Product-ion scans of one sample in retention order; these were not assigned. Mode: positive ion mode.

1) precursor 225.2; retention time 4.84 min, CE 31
{81.1, 1}
{83.1, 4}
{95.2, 2}
{100.1, 100}
{101.1, 2}
{105.0, 1}
{109.0, 4}
{123.1, 2}
{133.2, 5}
{137.2, 2}
{143.2, 8}
{151.2, 2}
{155.2, 2}
{161.2, 3}
{165.1, 4}
{167.1, 1}
{169.1, 2}
{174.1, 1}
{178.1, 2}
{179.1, 2}
{181.1, 3}
{191.9, 1}
{193.2, 2}
{195.0, 1}
{197.0, 7}
{206.2, 2}
{207.1, 9}
{208.1, 2}
{210.1, 5}
{225.2, 1}

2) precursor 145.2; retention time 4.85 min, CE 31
{85.1, 100}
{86.2, 6}
{99.2, 4}
{101.0, 2}
{103.2, 5}
{127.0, 53}

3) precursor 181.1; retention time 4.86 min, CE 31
{132.1, 3}
{133.2, 65}
{134.1, 100}
{135.1, 24}
{136.1, 2}
{138.1, 2}
{149.0, 13}
{152.2, 1}
{161.0, 2}
{162.1, 4}
{163.1, 6}
{164.2, 1}

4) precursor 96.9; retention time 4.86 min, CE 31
{55.2, 70}
{67.7, 7}
{69.1, 100}
{79.2, 26}
{81.1, 6}
{97.0, 6}

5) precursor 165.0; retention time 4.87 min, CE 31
{118.0, 2}
{132.1, 10}
{133.0, 100}
{134.0, 4}
{147.2, 2}
{151.0, 1}

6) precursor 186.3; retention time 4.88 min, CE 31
{57.2, 73}
{58.2, 3}
{71.1, 100}
{72.2, 3}
{85.1, 61}
{86.2, 3}
{97.1, 3}
{98.5, 2}
{99.2, 8}
{107.1, 2}
{110.0, 52}
{111.1, 9}
{113.0, 3}
{123.1, 11}
{126.1, 8}
{127.2, 2}
{129.0, 2}
{139.3, 9}
{140.2, 8}
{141.2, 2}
{143.2, 3}
{144.1, 4}
{149.2, 5}
{150.4, 5}
{151.2, 6}
{153.0, 6}
{154.0, 14}
{155.1, 3}
{157.1, 6}
{158.2, 2}
{167.0, 38}
{168.2, 28}
{169.0, 42}
{169.9, 5}
{172.2, 2}
{186.3, 2}

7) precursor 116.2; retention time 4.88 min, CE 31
{70.1, 100}
{71.1, 2}
{84.1, 8}
{85.0, 1}
{88.1, 1}
{116.1, 1}

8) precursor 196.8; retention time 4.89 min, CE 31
{83.1, 3}
{85.1, 3}
{95.1, 5}
{109.2, 4}
{113.1, 3}
{119.2, 4}
{121.1, 3}
{123.2, 11}
{125.1, 3}
{126.1, 3}
{127.1, 3}
{135.2, 6}
{136.3, 6}
{137.2, 21}
{138.3, 7}
{139.1, 6}
{140.1, 3}
{141.1, 10}
{148.2, 3}
{150.2, 22}
{151.2, 38}
{152.2, 7}
{153.0, 12}
{154.0, 36}
{155.2, 9}
{161.2, 6}
{163.9, 91}
{165.0, 22}
{166.1, 3}
{167.0, 10}
{168.1, 13}
{169.1, 13}
{178.0, 52}
{179.1, 100}
{180.2, 5}
{182.2, 3}

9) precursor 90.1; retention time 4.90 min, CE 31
{57.0, 1}
{59.3, 2}
{61.0, 14}
{62.0, 55}
{72.0, 100}
{73.2, 8}

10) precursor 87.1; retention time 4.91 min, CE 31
{55.2, 10}
{57.1, 3}
{69.1, 100}

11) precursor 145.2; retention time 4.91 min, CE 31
{85.1, 100}
{86.2, 6}
{98.1, 1}
{99.1, 5}
{101.0, 1}
{103.1, 6}
{127.0, 61}

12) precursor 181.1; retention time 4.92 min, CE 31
{116.2, 1}
{132.2, 5}
{133.2, 64}
{134.1, 100}
{135.1, 24}
{136.2, 2}
{138.1, 1}
{149.1, 6}
{152.1, 2}
{161.0, 3}
{162.0, 5}
{163.1, 6}
{164.1, 1}

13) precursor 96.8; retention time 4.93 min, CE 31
{55.2, 100}
{56.2, 2}
{69.1, 96}
{79.1, 6}

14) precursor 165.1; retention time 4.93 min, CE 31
{132.1, 6}
{133.0, 100}
{134.0, 2}
{150.8, 1}

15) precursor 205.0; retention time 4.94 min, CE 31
{60.2, 4}
{70.1, 2}
{86.9, 2}
{95.2, 2}
{111.1, 2}
{116.9, 2}
{121.2, 2}
{126.2, 2}
{131.2, 2}
{135.2, 7}
{140.1, 2}
{145.1, 4}
{148.2, 2}
{149.1, 7}
{154.2, 4}
{157.2, 2}
{158.1, 4}
{159.1, 6}
{160.1, 3}
{161.0, 29}
{162.1, 3}
{163.1, 5}
{168.1, 4}
{169.2, 8}
{170.1, 22}
{172.0, 7}
{173.0, 11}
{174.2, 2}
{176.1, 3}
{177.0, 7}
{178.2, 2}
{179.0, 5}
{186.1, 43}
{187.1, 100}
{188.2, 7}
{205.0, 2}

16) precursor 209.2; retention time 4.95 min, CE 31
{107.1, 1}
{123.1, 1}
{125.2, 2}
{135.1, 1}
{153.1, 1}
{167.1, 2}
{194.1, 100}
{195.2, 13}
{209.1, 70}

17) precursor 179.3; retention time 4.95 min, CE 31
{67.1, 4}
{69.1, 10}
{81.1, 23}
{83.1, 9}
{93.2, 4}
{95.1, 66}
{96.2, 5}
{97.1, 2}
{105.2, 17}
{106.1, 2}
{107.1, 4}
{109.1, 100}
{110.1, 7}
{111.2, 3}
{116.1, 2}
{119.1, 32}
{120.1, 3}
{121.1, 26}
{122.2, 3}
{123.1, 40}
{124.1, 3}
{132.1, 7}
{133.1, 24}
{134.2, 7}
{135.1, 16}
{136.2, 1}
{137.1, 14}
{146.4, 2}
{147.1, 4}
{150.1, 2}
{151.1, 4}
{152.2, 2}
{161.1, 35}
{162.2, 5}
{164.1, 2}
{179.1, 4}

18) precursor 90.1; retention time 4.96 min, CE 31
{58.3, 2}
{59.2, 1}
{61.1, 11}
{62.0, 71}
{69.3, 2}
{70.6, 1}
{72.2, 100}
{73.2, 9}
{90.2, 3}

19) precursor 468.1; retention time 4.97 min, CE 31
{320.1, 5}
{325.0, 4}
{331.0, 4}
{347.0, 3}
{353.3, 4}
{355.3, 3}
{360.8, 4}
{383.3, 26}
{384.3, 4}
{392.2, 5}
{393.4, 6}
{394.8, 5}
{395.9, 3}
{397.1, 6}
{405.4, 4}
{407.0, 5}
{408.2, 5}
{409.3, 5}
{411.3, 6}
{421.3, 11}
{422.2, 3}
{423.1, 10}
{425.2, 7}
{431.1, 9}
{432.1, 5}
{435.2, 16}
{436.1, 7}
{437.2, 9}
{439.1, 5}
{441.4, 5}
{449.3, 29}
{450.4, 29}
{451.1, 100}
{451.9, 5}
{458.6, 29}
{459.6, 4}

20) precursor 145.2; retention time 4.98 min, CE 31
{85.1, 100}
{86.1, 6}
{98.1, 1}
{99.1, 4}
{101.0, 2}
{103.2, 5}
{126.2, 1}
{127.1, 54}

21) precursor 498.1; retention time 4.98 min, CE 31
{339.4, 10}
{343.1, 9}
{353.3, 18}
{358.9, 11}
{379.2, 8}
{384.9, 9}
{390.8, 9}
{422.4, 12}
{423.4, 9}
{424.3, 16}
{425.2, 19}
{429.1, 8}
{430.5, 34}
{437.2, 14}
{438.1, 9}
{439.4, 8}
{441.1, 9}
{442.6, 13}
{451.2, 38}
{452.1, 23}
{453.2, 15}
{455.5, 21}
{459.4, 10}
{461.4, 9}
{462.4, 8}
{465.1, 49}
{466.0, 26}
{467.3, 30}
{468.6, 14}
{469.4, 15}
{470.3, 10}
{477.2, 15}
{479.3, 100}
{480.4, 32}
{481.3, 27}
{488.6, 47}

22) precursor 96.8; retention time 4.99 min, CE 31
{55.1, 100}
{68.7, 43}
{69.4, 46}
{79.0, 24}
{97.1, 14}

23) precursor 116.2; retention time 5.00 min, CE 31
{70.1, 100}
{84.1, 6}
{88.2, 1}
{98.2, 1}
{116.0, 1}

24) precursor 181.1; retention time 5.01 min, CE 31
{132.3, 5}
{133.1, 60}
{134.1, 100}
{135.1, 23}
{136.2, 2}
{138.1, 1}
{149.0, 7}
{152.2, 1}
{161.1, 2}
{162.1, 4}
{163.1, 5}
{164.2, 2}

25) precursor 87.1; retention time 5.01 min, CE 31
{55.1, 71}
{57.1, 9}
{59.2, 1}
{69.1, 100}
{87.3, 2}

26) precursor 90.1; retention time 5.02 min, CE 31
{58.5, 3}
{61.2, 17}
{62.0, 50}
{72.1, 100}
{73.0, 5}
{90.1, 2}

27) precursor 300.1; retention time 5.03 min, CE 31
{199.2, 1}
{254.3, 2}
{255.2, 1}
{257.0, 1}
{258.2, 1}
{267.2, 4}
{269.2, 2}
{271.1, 2}
{272.2, 1}
{281.2, 5}
{282.5, 37}
{283.2, 100}
{285.3, 1}

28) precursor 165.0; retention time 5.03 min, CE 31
{132.1, 5}
{133.1, 100}
{134.0, 2}

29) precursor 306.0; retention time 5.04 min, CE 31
{121.2, 2}
{144.5, 2}
{145.2, 7}
{163.2, 2}
{179.0, 2}
{216.4, 6}
{217.1, 4}
{222.1, 2}
{229.2, 3}
{231.2, 2}
{233.0, 3}
{245.1, 4}
{247.1, 4}
{249.2, 5}
{250.2, 3}
{251.2, 3}
{259.2, 11}
{260.4, 3}
{261.1, 6}
{263.1, 5}
{264.0, 2}
{269.2, 2}
{271.1, 20}
{273.1, 12}
{274.2, 4}
{275.1, 7}
{276.3, 2}
{277.1, 7}
{278.1, 3}
{279.1, 6}
{284.9, 2}
{287.1, 20}
{288.3, 21}
{289.0, 100}
{289.9, 2}
{290.9, 2}

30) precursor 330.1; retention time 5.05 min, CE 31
{295.1, 100}
{311.2, 1}
{312.5, 2}
{313.2, 2}

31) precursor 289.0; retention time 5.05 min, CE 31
{100.1, 4}
{118.2, 10}
{144.2, 9}
{145.1, 14}
{162.1, 4}
{164.5, 4}
{205.3, 5}
{213.1, 4}
{217.1, 5}
{218.4, 6}
{225.1, 9}
{226.1, 13}
{228.9, 9}
{231.2, 4}
{232.2, 6}
{233.0, 6}
{242.0, 15}
{243.1, 26}
{244.2, 5}
{245.1, 11}
{246.1, 11}
{253.0, 7}
{255.9, 15}
{257.0, 34}
{258.3, 4}
{259.1, 5}
{260.1, 7}
{261.1, 10}
{261.9, 4}
{270.2, 100}
{271.2, 59}
{272.3, 7}
{273.2, 4}
{274.0, 6}
{275.0, 5}
{289.2, 4}

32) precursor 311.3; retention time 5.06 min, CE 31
{123.1, 7}
{167.1, 43}
{172.1, 9}
{173.2, 5}
{181.9, 5}
{185.2, 10}
{186.4, 5}
{195.2, 12}
{205.1, 5}
{211.2, 5}
{214.5, 7}
{219.2, 17}
{236.0, 10}
{237.2, 14}
{242.7, 6}
{250.2, 7}
{251.2, 8}
{254.9, 6}
{258.2, 12}
{265.4, 19}
{267.0, 14}
{268.8, 7}
{275.3, 20}
{278.4, 60}
{279.3, 38}
{280.4, 22}
{281.2, 10}
{287.1, 13}
{290.4, 5}
{292.6, 48}
{293.4, 100}
{294.3, 25}
{297.1, 16}
{301.2, 9}
{302.2, 10}
{311.4, 76}

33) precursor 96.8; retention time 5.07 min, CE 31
{55.1, 100}
{67.3, 5}
{69.2, 90}
{78.2, 4}
{79.2, 16}
{80.2, 3}
{81.3, 18}
{97.1, 12}

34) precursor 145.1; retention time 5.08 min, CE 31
{73.1, 4}
{85.1, 100}
{86.2, 7}
{98.2, 3}
{99.1, 4}
{101.0, 2}
{103.1, 5}
{126.2, 2}
{127.1, 51}

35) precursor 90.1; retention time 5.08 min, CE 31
{57.0, 3}
{58.1, 2}
{59.8, 2}
{61.2, 11}
{62.0, 33}
{72.1, 100}
{73.2, 2}
{90.1, 2}

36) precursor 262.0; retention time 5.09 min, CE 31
{119.2, 7}
{149.1, 10}
{163.3, 8}
{171.2, 7}
{175.1, 8}
{185.2, 9}
{187.2, 15}
{189.1, 16}
{190.9, 17}
{198.1, 8}
{199.2, 8}
{201.0, 25}
{203.2, 8}
{205.2, 17}
{213.1, 7}
{215.0, 38}
{216.1, 15}
{217.0, 26}
{218.1, 14}
{219.2, 31}
{220.2, 10}
{225.2, 7}
{229.1, 67}
{230.0, 48}
{231.0, 16}
{232.0, 10}
{233.1, 53}
{234.1, 12}
{235.1, 10}
{243.1, 100}
{244.1, 39}
{245.0, 22}
{246.2, 10}
{247.0, 14}
{248.0, 13}
{262.3, 37}

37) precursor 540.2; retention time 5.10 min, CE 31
{243.3, 14}
{256.6, 18}
{287.2, 12}
{311.3, 12}
{349.6, 15}
{360.1, 13}
{391.1, 12}
{393.1, 12}
{434.6, 15}
{438.8, 13}
{447.4, 15}
{451.3, 13}
{463.2, 12}
{465.2, 13}
{467.6, 11}
{471.4, 22}
{479.0, 36}
{481.2, 29}
{493.4, 31}
{495.0, 23}
{496.4, 22}
{497.3, 13}
{502.4, 26}
{503.6, 45}
{506.0, 17}
{507.2, 61}
{507.8, 29}
{508.6, 25}
{509.3, 34}
{517.0, 15}
{521.4, 100}
{522.3, 53}
{523.2, 91}
{525.2, 31}
{527.2, 19}
{528.0, 22}

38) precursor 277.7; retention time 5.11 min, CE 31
{121.2, 3}
{139.2, 3}
{148.9, 2}
{161.3, 4}
{165.1, 3}
{171.2, 3}
{177.3, 3}
{179.1, 3}
{189.2, 4}
{193.2, 2}
{201.2, 44}
{202.2, 7}
{203.2, 5}
{215.0, 4}
{217.2, 6}
{219.1, 48}
{220.2, 8}
{221.2, 9}
{231.1, 16}
{232.2, 7}
{233.0, 3}
{234.4, 8}
{235.1, 33}
{236.0, 4}
{241.2, 38}
{242.2, 8}
{245.0, 30}
{246.1, 9}
{247.1, 4}
{248.0, 4}
{249.1, 7}
{250.0, 4}
{259.2, 100}
{260.1, 33}
{262.2, 4}
{263.1, 7}

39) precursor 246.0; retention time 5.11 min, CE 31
{84.1, 5}
{156.2, 14}
{157.2, 3}
{161.3, 2}
{169.2, 2}
{171.3, 3}
{173.0, 3}
{175.1, 3}
{176.3, 2}
{185.3, 3}
{186.2, 2}
{187.2, 3}
{189.1, 4}
{190.2, 2}
{199.1, 14}
{200.0, 15}
{201.1, 6}
{202.1, 6}
{203.0, 13}
{204.1, 3}
{205.2, 3}
{209.8, 3}
{213.0, 14}
{214.1, 7}
{215.0, 11}
{217.1, 8}
{218.1, 4}
{219.1, 5}
{227.1, 37}
{228.3, 69}
{229.1, 100}
{230.3, 6}
{231.2, 5}
{232.0, 2}
{237.6, 5}
{246.3, 6}

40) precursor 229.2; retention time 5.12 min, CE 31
{109.1, 4}
{137.2, 2}
{154.3, 22}
{155.2, 100}
{172.3, 1}
{173.0, 10}

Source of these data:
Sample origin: Rattus norvegicus
Acquired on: Thermo Q Exactive Orbitrap
Material: brain tissue
Method: positive mode, reversed phase C18-PFP
Run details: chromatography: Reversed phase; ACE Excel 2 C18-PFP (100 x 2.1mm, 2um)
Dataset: Cocaine administration and withdrawal
